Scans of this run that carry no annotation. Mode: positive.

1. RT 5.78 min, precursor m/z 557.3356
385.2174[100]|557.3407[93]|399.2389[79]|227.1270[70]|369.2208[62]|95.0859[57]|555.3381[57]|155.0093[52]|551.2669[46]|155.1057[44]|458.5447[43]|497.2010[42]|555.3681[41]|428.3682[41]|539.3082[39]|513.3636[37]|408.7130[36]|527.7007[36]|239.1246[36]|339.1720[35]|171.1034[35]|367.2112[34]|396.1779[34]|555.2919[34]|296.9031[32]|135.0765[32]|500.7489[31]|331.2416[31]|96.0776[31]|210.1030[31]|508.7398[31]|229.1483[30]|495.1927[30]|126.1011[30]|491.7756[30]|250.0990[29]

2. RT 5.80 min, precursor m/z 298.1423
130.1722[100]|247.0842[99]|233.0657[78]|298.1445[71]|263.0761[56]|219.2056[49]|228.0982[45]|245.0644[42]|213.0413[41]|235.1220[38]|187.0951[35]|255.1345[34]|193.1226[33]|162.0600[31]|250.0802[31]|277.2213[31]|279.2341[31]|147.1184[30]|281.1024[29]|229.1447[29]|279.8929[29]|267.1194[28]|173.1205[27]|205.1920[26]|279.1262[26]|234.0743[24]|187.1523[23]|249.0656[22]|99.0783[22]|256.1033[20]|163.0529[20]|275.2113[19]|219.0547[18]|230.0867[15]|278.3371[13]|282.3531[12]

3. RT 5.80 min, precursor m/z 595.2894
593.3246[100]|595.2847[99]|109.1006[43]|559.2784[34]|576.2727[27]|551.3054[26]|592.3083[26]|226.1214[22]|592.3596[22]|133.1051[21]|221.0794[20]|577.2884[18]|196.1390[18]|283.0161[18]|308.0978[18]|209.0439[18]|331.1887[16]|163.0823[16]|467.1718[16]|542.2018[16]|593.4232[16]|459.2224[16]|575.2735[16]|313.2724[16]|365.1647[16]|586.3142[15]|533.4794[15]|140.0418[15]|279.1288[15]|407.3388[15]|423.1711[15]|592.8758[15]|575.3090[15]|523.2784[15]|391.2715[14]|400.8757[14]

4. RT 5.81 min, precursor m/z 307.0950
307.0920[100]|305.1624[12]|263.0813[7]|245.1924[7]|97.0663[7]|254.8815[7]|293.6849[7]|269.1851[6]|213.8879[6]|291.1837[6]|198.0161[6]|297.1686[6]|279.7767[6]|221.1124[6]|257.1196[6]|259.1657[5]|245.1569[5]|272.8983[5]|291.2066[5]|91.0547[5]|105.0330[5]|109.1056[5]|184.1321[5]|250.0854[5]|163.0739[5]|250.0616[4]|252.0954[4]|266.0955[4]|273.1916[4]|191.1015[4]|270.0688[4]|159.0848[4]|183.0364[4]|259.1130[4]|285.1399[4]|290.9190[4]

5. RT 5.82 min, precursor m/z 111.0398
90.5262[100]|99.5301[59]|108.5402[54]|79.0184[44]|81.5217[21]|97.5328[21]|98.5143[19]|91.5230[16]|88.0212[14]|95.4122[4]|100.2819[4]

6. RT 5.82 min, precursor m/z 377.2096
375.2106[100]|245.0689[45]|263.0789[43]|367.1731[39]|107.0807[33]|246.8685[33]|360.3760[29]|222.1260[29]|367.2557[29]|375.2442[28]|224.1022[28]|371.2404[27]|292.8218[26]|252.1339[25]|113.0928[24]|282.9794[24]|367.7021[24]|243.1003[23]|98.0696[23]|251.1330[22]|230.0798[22]|231.1279[22]|232.0904[22]|305.0926[22]|201.0446[22]|354.2009[22]|281.1826[21]|163.1130[21]|242.0360[21]|276.1306[21]|287.0858[21]|329.6747[21]|249.1437[20]|273.1029[20]|347.1669[20]|247.1285[20]

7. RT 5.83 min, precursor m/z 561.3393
561.3387[100]|559.3278[69]|559.3610[63]|345.2025[29]|317.1633[27]|436.1557[24]|419.2351[21]|447.2601[20]|266.1727[20]|503.2913[20]|533.6987[19]|423.2741[19]|519.4936[19]|186.0747[18]|435.2940[18]|211.1615[17]|440.1463[17]|197.1228[17]|482.6843[17]|446.2595[17]|155.1058[17]|508.8989[17]|524.2576[17]|428.0355[16]|287.2020[16]|277.2483[16]|403.2871[16]|505.2762[16]|369.6977[16]|335.1625[15]|530.7234[15]|493.3043[15]|346.2008[15]|487.2551[15]|424.3024[14]|159.1161[14]

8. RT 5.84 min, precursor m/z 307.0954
305.1567[100]|307.0935[56]|209.1474[23]|262.8892[23]|161.0891[22]|202.1005[22]|222.0600[19]|267.9119[18]|253.0702[18]|149.0140[17]|260.9111[17]|249.1096[17]|238.1032[17]|263.0929[16]|247.0940[15]|249.0623[15]|239.0547[14]|231.0904[14]|234.0737[13]|145.1253[12]|248.0831[12]|301.1271[11]|193.0824[11]|245.0715[10]|289.2212[10]|163.0784[9]|287.2922[8]|267.1394[6]

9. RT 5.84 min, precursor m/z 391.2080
389.2300[100]|391.2104[84]|245.0697[70]|314.1543[70]|382.1990[63]|263.0832[54]|161.0635[51]|341.6747[50]|303.1155[49]|165.0223[45]|165.0515[44]|305.1749[43]|385.1897[43]|373.1999[41]|158.0606[40]|153.0915[40]|364.6514[40]|341.1908[38]|273.1529[37]|311.1501[37]|301.0911[36]|300.1656[35]|127.0756[34]|163.1108[34]|351.1965[34]|269.1034[33]|137.0999[33]|193.0384[33]|200.0725[32]|221.1098[32]|255.0905[32]|293.1021[32]|381.3552[32]|317.6723[32]|179.0372[31]|341.1660[31]

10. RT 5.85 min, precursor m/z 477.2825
475.2938[100]|455.2141[59]|303.1948[52]|440.7379[45]|446.2366[43]|323.1215[42]|463.7375[42]|391.2253[42]|271.1613[41]|352.8669[40]|205.0950[40]|267.0849[39]|345.1992[38]|344.2560[37]|143.1048[36]|349.9007[36]|362.3635[36]|303.1253[35]|199.1138[35]|271.0944[34]|325.1377[34]|355.1877[34]|372.1995[34]|121.0993[33]|425.1957[33]|445.2143[33]|397.2319[32]|431.2036[32]|443.3139[32]|235.0558[31]|304.0983[31]|363.1233[31]|368.1491[31]|339.0851[30]|456.7674[30]|201.1655[30]

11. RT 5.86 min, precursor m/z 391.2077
391.2086[100]|263.0786[51]|382.1997[51]|389.6975[49]|245.0668[45]|341.1590[40]|83.0902[33]|139.1113[32]|373.7116[32]|285.0979[31]|334.2088[29]|155.1071[29]|157.1209[29]|306.1611[29]|259.0973[27]|388.8929[26]|381.1991[25]|109.1047[24]|357.3635[22]|389.2191[21]|297.2017[20]|241.1366[19]|297.1539[19]|380.7293[19]|313.1507[18]|383.7171[18]|213.0408[18]|329.0569[18]|223.0659[17]|353.1611[17]|293.1249[17]|285.1595[17]|165.1264[17]|303.2012[17]|176.0743[16]|367.1784[16]

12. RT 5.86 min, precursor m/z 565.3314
565.3358[100]|563.3541[45]|393.2292[23]|562.3414[14]|99.0452[10]|195.0975[10]|227.0556[9]|405.2263[8]|563.2892[8]|511.1769[8]|196.1096[8]|223.1357[7]|324.1749[7]|562.3766[7]|347.2254[7]|349.9027[7]|437.7428[7]|431.3417[7]|328.9063[7]|127.0736[7]|289.1801[7]|455.3041[7]|191.1014[6]|185.1154[6]|173.1291[6]|326.2007[6]|519.3143[6]|158.1044[6]|298.1638[6]|111.0789[6]|211.0670[6]|389.2293[6]|315.1954[6]|429.2859[6]|186.1206[6]|191.1380[6]

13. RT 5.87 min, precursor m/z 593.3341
593.3281[100]|591.3206[38]|451.2567[12]|590.3142[12]|179.1073[11]|370.1835[10]|502.1010[10]|533.3671[10]|536.2530[10]|475.3033[10]|119.0809[8]|291.1573[8]|337.1134[8]|501.2132[8]|405.2236[8]|457.3272[8]|321.1999[8]|393.1797[7]|535.3309[7]|225.0839[7]|339.8885[7]|205.1279[7]|293.2164[7]|241.1453[7]|330.1497[7]|419.2346[7]|584.2977[7]|355.1483[7]|485.3276[7]|449.2604[7]|494.2767[7]|559.3553[7]|539.2579[6]|169.1096[6]|379.2070[6]|545.2872[6]

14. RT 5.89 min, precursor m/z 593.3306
593.3281[100]|591.3120[38]|591.3854[26]|405.2231[16]|590.4102[14]|590.3126[11]|314.0776[8]|494.7283[8]|281.1398[7]|99.0466[7]|426.1383[7]|555.2441[7]|385.2129[7]|401.2343[7]|394.2391[7]|220.1711[7]|275.1261[6]|449.3047[6]|127.1289[6]|191.0731[6]|184.0720[6]|281.1010[6]|453.2128[6]|335.1320[6]|381.2358[6]|411.1973[6]|507.7543[6]|303.1639[6]|504.0651[6]|175.1182[5]|576.8265[5]|451.1363[5]|375.2147[5]|433.0409[5]|509.1423[5]|217.1550[5]

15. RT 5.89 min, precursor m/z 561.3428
561.3356[100]|559.3276[60]|213.0795[24]|343.1968[23]|558.8218[23]|329.8912[20]|513.6230[20]|419.1884[20]|167.1035[19]|315.6617[17]|367.1830[17]|175.1070[16]|219.1100[16]|558.3621[16]|231.1353[16]|317.2144[16]|125.0851[16]|489.2218[16]|428.7204[15]|138.1436[15]|457.7401[15]|533.0985[15]|205.0963[15]|240.1387[15]|235.1319[15]|242.0828[15]|541.3455[15]|464.7422[14]|515.3396[14]|558.4485[14]|249.1064[14]|301.9083[14]|543.3771[14]|247.1320[14]|377.1917[14]|419.2312[14]

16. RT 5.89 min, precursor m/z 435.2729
435.2753[100]|433.2923[21]|433.2509[21]|253.0817[18]|249.1470[17]|312.8411[17]|263.1560[16]|303.1915[16]|336.1664[14]|426.7519[13]|264.1237[13]|145.1015[11]|151.1467[11]|255.0938[11]|335.2091[11]|390.6693[11]|310.8239[10]|270.0634[10]|345.1309[10]|424.0980[10]|267.1747[10]|220.1705[10]|362.6751[10]|239.2217[10]|305.1708[10]|381.2053[10]|375.1948[9]|97.1017[9]|287.1462[9]|393.2487[9]|368.1807[9]|234.0681[9]|273.2240[9]|162.1145[9]|306.1474[9]|157.1182[8]

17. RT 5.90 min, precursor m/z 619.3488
619.3467[100]|617.3759[23]|459.2393[11]|449.3082[9]|322.0394[9]|217.0858[9]|474.1941[8]|616.4156[8]|227.1326[8]|416.2542[7]|482.2601[7]|205.1293[7]|231.0623[7]|249.1098[7]|365.1350[7]|579.5347[7]|252.0828[7]|335.6669[7]|529.8604[7]|561.3345[7]|143.1034[6]|267.1406[6]|532.3181[6]|238.1179[6]|419.2701[6]|317.0820[6]|416.1437[6]|566.3882[6]|185.1332[6]|447.8607[6]|350.1862[6]|431.2821[6]|285.0836[6]|434.1953[6]|193.1599[6]|319.2555[6]

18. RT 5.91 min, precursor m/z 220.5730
105.0327[100]|215.0229[36]|209.0702[22]|179.0033[16]|197.0108[11]|218.0745[9]|106.0373[8]|147.1198[8]|107.0514[7]|200.0627[7]|209.1138[7]|98.9774[7]|197.0301[6]|190.0890[6]|203.1017[6]|160.9913[6]|200.0480[5]|203.1752[5]|203.9234[5]|219.0331[4]

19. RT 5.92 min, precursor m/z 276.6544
209.1536[100]|109.1006[97]|95.0895[48]|261.0649[36]|194.9102[36]|266.9503[35]|158.0449[33]|253.1313[33]|274.1776[29]|177.1331[28]|254.9960[27]|112.9917[27]|173.0432[27]|229.0821[27]|243.2256[26]|151.1436[25]|249.0997[24]|107.0464[24]|275.1422[23]|121.0990[23]|228.9795[23]|104.1096[22]|135.1284[22]|111.0790[22]|123.1139[20]|221.9218[20]|219.1758[19]|141.0937[19]|193.1602[19]|159.1133[19]|197.0458[19]|179.1486[18]|217.0737[18]

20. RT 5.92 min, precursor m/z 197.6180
95.0868[100]|185.0486[77]|184.9633[46]|170.9619[44]|160.0625[42]|186.1170[38]|163.0022[33]|187.1126[33]|193.0656[31]|116.0054[28]|178.1096[26]|109.1049[25]|162.9388[22]|151.0714[19]|174.9716[18]|121.0995[12]

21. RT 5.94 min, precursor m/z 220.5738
105.0330[100]|215.0235[49]|209.0661[33]|197.0112[23]|209.9518[18]|160.9917[15]|106.0405[14]|216.0237[14]|217.0734[9]|219.0699[8]|98.0147[8]|179.0007[7]|202.0388[7]|213.0767[7]|202.9869[6]|198.0151[5]

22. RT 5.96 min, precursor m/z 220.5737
215.0217[100]|209.0690[51]|105.0358[51]|218.0699[40]|197.0079[31]|219.0349[16]|213.9116[8]|209.1927[5]

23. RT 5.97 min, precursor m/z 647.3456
647.3409[100]|645.3945[30]|644.3943[12]|459.2345[11]|257.1616[9]|612.7349[7]|249.1085[7]|629.3725[7]|243.1331[7]|227.1277[6]|410.2098[6]|251.1663[6]|457.2987[6]|489.7954[6]|247.0885[6]|475.2294[6]|109.0980[6]|227.0582[6]|506.3549[6]|547.2679[6]|437.1799[5]|440.2501[5]|163.0742[5]|436.3366[5]|149.0959[5]|229.1117[5]|282.0577[5]|399.2871[5]|277.1818[5]|589.3669[5]|415.2152[5]|109.0596[5]|243.1601[5]|555.3607[5]|369.6966[5]|193.0706[5]

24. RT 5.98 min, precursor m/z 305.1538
305.1532[100]|247.0841[90]|263.0822[38]|229.0755[27]|136.9892[21]|125.0984[21]|239.2004[20]|227.0608[20]|245.0672[19]|248.0937[16]|222.0806[16]|188.0910[15]|219.0508[14]|111.0815[13]|213.0227[13]|199.0608[13]|173.1183[12]|274.1321[12]|303.1893[12]|265.0776[12]|109.1020[11]|243.0881[11]|230.0757[11]|221.1376[10]|189.1155[10]|201.1480[10]|206.1176[10]|203.1077[10]|294.6893[10]|229.1649[9]|166.0478[9]|179.1798[8]|240.1968[8]|211.0615[8]|211.0926[8]|229.1424[8]

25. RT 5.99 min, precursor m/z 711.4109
711.4114[100]|709.3762[46]|177.0907[13]|708.4325[11]|399.2327[11]|373.0755[11]|181.0960[11]|352.1899[11]|665.3504[11]|451.3164[10]|396.7299[10]|452.2353[10]|621.3234[10]|309.2003[10]|277.1533[9]|539.7814[9]|471.1996[9]|133.0936[9]|403.1751[9]|363.6935[9]|107.0864[9]|263.0867[9]|409.1227[9]|95.0846[8]|539.3405[8]|690.3193[8]|109.0980[8]|246.9879[8]|302.0941[8]|385.2554[8]|277.2191[8]|457.3102[8]|497.3578[8]|265.0669[8]|365.0114[8]|247.0851[8]

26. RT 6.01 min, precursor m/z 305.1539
305.1553[100]|247.0921[42]|263.0778[34]|227.0575[27]|229.0715[20]|248.0957[19]|245.0685[17]|199.0645[16]|211.0688[12]|296.1437[9]|256.1171[9]|185.0652[8]|135.0888[8]|217.0717[8]|265.0928[8]|110.0125[8]|225.0861[8]|231.0916[8]|220.0948[7]|227.1243[7]|269.1380[6]|281.1090[6]|302.8137[6]|189.0486[6]|189.1186[6]|267.0715[6]|129.0269[6]|255.0526[6]|221.1939[5]|207.0902[5]|223.1646[5]|179.1019[5]|235.0890[5]|277.2988[3]|246.0777[3]

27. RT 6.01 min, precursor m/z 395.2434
395.2402[100]|393.2527[15]|231.1458[11]|335.1922[11]|367.1754[11]|376.2074[10]|387.1903[10]|373.6968[10]|227.0603[10]|155.1010[10]|333.1347[10]|99.0859[9]|350.8824[9]|365.7289[9]|289.0667[9]|163.1122[9]|377.2870[9]|123.0378[8]|175.1140[8]|96.0912[7]|351.1870[7]|147.0130[7]|237.0961[7]|384.7419[7]|387.1273[7]|323.0803[7]|333.2780[7]|179.0659[7]|225.0893[7]|255.0945[7]|291.1643[7]|298.3531[7]|311.1780[7]|381.2052[7]|125.0990[7]|151.0717[6]

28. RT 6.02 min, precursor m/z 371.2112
335.1896[100]|354.2019[93]|353.1996[91]|287.1140[48]|369.2458[47]|141.0555[46]|251.1428[40]|140.0820[40]|281.0889[40]|273.1101[39]|297.1446[39]|275.0814[39]|245.0628[39]|203.1244[36]|233.0619[35]|358.1713[35]|165.1333[34]|97.0621[33]|358.6884[33]|306.0890[32]|306.1519[32]|288.1570[31]|301.1212[31]|341.1837[31]|188.1509[31]|369.3258[30]|338.1467[30]|243.0322[29]|299.2047[28]|363.1983[28]|369.2033[28]|309.1844[28]|340.1575[27]|237.0635[27]|257.0792[27]|337.8950[27]

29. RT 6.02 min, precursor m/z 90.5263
88.0227[100]|90.5249[51]

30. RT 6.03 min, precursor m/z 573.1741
573.1750[100]|571.3933[13]|227.1292[10]|553.3384[7]|233.0800[6]|399.2360[6]|259.0857[5]|365.1341[5]|371.8408[4]|155.1083[4]|384.2395[4]|189.1163[4]|129.0579[4]|383.2429[4]|515.4038[4]|400.2412[4]|490.0465[4]|317.1552[4]|257.0648[3]|237.0815[3]|129.0896[3]|165.0926[3]|173.1183[3]|570.3289[3]|263.0864[3]|401.2294[3]|273.1484[3]|541.2770[3]|267.1640[3]|159.1156[3]|434.6820[3]|171.1006[3]|359.1929[3]|225.0416[3]|265.0764[3]|305.1747[3]

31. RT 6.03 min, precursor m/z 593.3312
593.3334[100]|365.1360[21]|591.3386[19]|591.3789[19]|421.2148[15]|109.1034[13]|405.2218[11]|412.2387[11]|486.2233[9]|474.2917[9]|460.1699[8]|548.3217[8]|133.0841[8]|422.2216[7]|437.1894[7]|241.1958[7]|435.2734[7]|220.1027[7]|219.1092[7]|224.1309[7]|333.1711[7]|98.9964[7]|107.0832[7]|229.0865[7]|549.7806[7]|446.1931[7]|361.1435[7]|403.2339[7]|407.1970[7]|479.1422[7]|451.2186[6]|572.3628[6]|151.0723[6]|93.0705[6]|173.1331[6]|325.1241[6]

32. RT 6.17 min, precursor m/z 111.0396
99.5302[100]|90.5266[89]|88.0234[40]|98.5133[39]|100.5092[14]|100.0344[13]|74.9754[7]|90.8436[6]|94.5076[6]

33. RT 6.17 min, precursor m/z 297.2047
297.2042[100]|295.2263[11]|277.2187[7]|275.1407[4]|279.2370[4]|251.0901[4]|278.2255[4]|247.0878[4]|173.1095[3]|211.0923[3]|273.1602[3]|253.1900[3]|219.1197[3]|235.1019[3]|286.6898[3]|279.2180[3]|261.9261[3]|93.0686[3]|227.0653[3]|175.0128[2]|232.1628[2]|287.0898[2]|221.1721[2]|211.0626[2]|246.0796[2]|281.0979[2]|209.2025[2]|209.0497[2]|245.0645[2]|177.0394[2]|187.0597[2]|152.1218[2]|263.0768[2]|181.0628[2]|237.2174[2]|258.0881[2]

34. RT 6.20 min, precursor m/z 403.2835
403.2832[100]|401.2666[28]|354.1855[28]|401.2942[22]|379.2201[21]|277.1110[19]|163.0288[19]|269.2324[18]|309.1790[18]|173.1313[18]|391.2187[18]|351.1798[17]|399.2325[17]|401.2187[16]|267.0848[16]|196.1076[16]|228.1130[16]|368.8861[16]|97.0663[16]|184.0737[16]|326.1709[16]|221.0948[15]|230.0903[15]|233.0779[15]|284.1628[15]|141.0894[15]|203.0575[15]|393.2102[15]|393.7206[15]|187.0446[15]|400.7215[15]|364.0711[14]|312.2216[14]|189.1347[14]|251.0808[14]|334.1937[14]

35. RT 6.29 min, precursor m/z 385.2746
385.2754[100]|263.0845[26]|289.1016[13]|383.7059[12]|383.2058[12]|247.0877[12]|345.2055[10]|311.1146[8]|245.0679[8]|233.0699[8]|283.0861[7]|175.0691[7]|290.8362[7]|335.7009[7]|375.2130[7]|165.0547[6]|166.0724[6]|299.1754[6]|243.0689[6]|307.1700[6]|327.2268[6]|314.1533[6]|348.8165[6]|298.1633[6]|113.0597[6]|309.1443[6]|375.7101[6]|161.1333[6]|271.0966[6]|258.0686[6]|262.1414[6]|177.0440[6]|355.2031[6]|171.0968[6]|299.0757[6]|241.0727[5]

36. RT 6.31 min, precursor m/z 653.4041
653.3987[100]|609.3667[21]|651.3832[15]|650.4491[15]|651.4257[12]|349.2074[9]|465.2938[8]|651.4618[8]|377.2163[8]|650.4115[6]|583.8392[6]|611.2571[6]|469.3267[6]|183.1018[6]|183.0338[6]|259.1277[5]|587.3170[5]|165.1284[5]|115.0534[5]|516.3317[5]|331.8824[5]|264.1565[5]|651.3220[5]|153.1266[5]|650.0076[5]|349.6542[5]|617.3700[5]|325.1928[5]|280.1843[5]|509.2998[5]|488.2727[5]|251.1662[5]|262.1476[5]|379.2502[4]|635.3831[4]|115.0759[4]

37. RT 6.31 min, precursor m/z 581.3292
581.3290[100]|579.3209[22]|393.2238[13]|578.3520[11]|533.3284[8]|301.1430[7]|422.1877[7]|225.1147[7]|207.9759[7]|288.1370[7]|517.7865[6]|236.0887[6]|563.3748[6]|197.0426[6]|137.0932[6]|211.1058[6]|278.2203[6]|373.2092[6]|299.1187[6]|262.1203[6]|200.1086[5]|578.4078[5]|214.1122[5]|247.0901[5]|266.1151[5]|347.2209[5]|418.1976[5]|418.2357[5]|531.3224[5]|503.2364[5]|277.1230[5]|519.3716[5]|245.0770[5]|462.2605[5]|431.2288[5]|127.1133[4]

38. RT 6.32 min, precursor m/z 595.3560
595.3542[100]|593.3331[35]|592.8607[13]|593.3951[12]|409.2017[12]|263.0780[10]|452.2472[10]|271.1505[9]|440.2401[9]|471.1839[9]|552.3193[9]|232.1271[8]|285.0920[8]|469.5671[8]|189.1138[8]|253.2522[8]|354.2094[8]|360.2229[8]|161.1293[8]|211.1365[8]|167.1050[8]|132.1007[7]|369.0067[7]|399.1213[7]|470.7416[7]|587.7896[7]|495.2757[7]|241.1448[7]|426.2008[7]|159.0814[7]|190.1299[7]|329.1726[7]|424.2391[7]|538.2435[7]|585.2870[7]|81.0715[7]

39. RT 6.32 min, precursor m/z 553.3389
553.3315[100]|551.3414[76]|551.8251[48]|369.1971[32]|283.0837[30]|125.0959[25]|232.1260[24]|363.2483[22]|253.1105[21]|523.2756[21]|288.0984[19]|550.3021[19]|484.2718[18]|255.0327[18]|538.8085[18]|306.2034[17]|371.2141[17]|387.2303[17]|420.9915[16]|255.0845[15]|201.1277[15]|246.0896[15]|402.6866[15]|455.2158[15]|147.1177[15]|401.2712[15]|135.0830[14]|152.0712[14]|181.1226[14]|426.2365[14]|264.1683[14]|474.2361[14]|227.1319[13]|265.0400[13]|450.2405[13]|227.1919[13]

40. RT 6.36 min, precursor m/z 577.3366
577.3384[100]|575.3696[16]|405.2246[13]|574.4085[8]|404.2480[6]|493.2291[6]|245.0708[5]|574.3500[5]|170.9911[5]|215.1796[5]|333.1989[5]|481.3128[5]|209.0887[5]|333.1672[5]|219.1217[5]|349.6591[4]|517.3072[4]|406.2148[4]|249.1023[4]|224.0759[4]|209.0478[4]|347.1337[4]|401.1292[4]|427.1017[4]|468.3848[4]|263.1135[4]|263.2316[4]|290.9497[4]|533.3370[4]|419.2352[4]|548.0949[4]|212.0879[4]|295.0875[4]|373.2071[4]|488.6994[4]|474.2772[4]

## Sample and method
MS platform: maXis
This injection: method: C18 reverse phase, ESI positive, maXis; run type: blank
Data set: Shiseido skin samples
Keywords: skin, beauty products
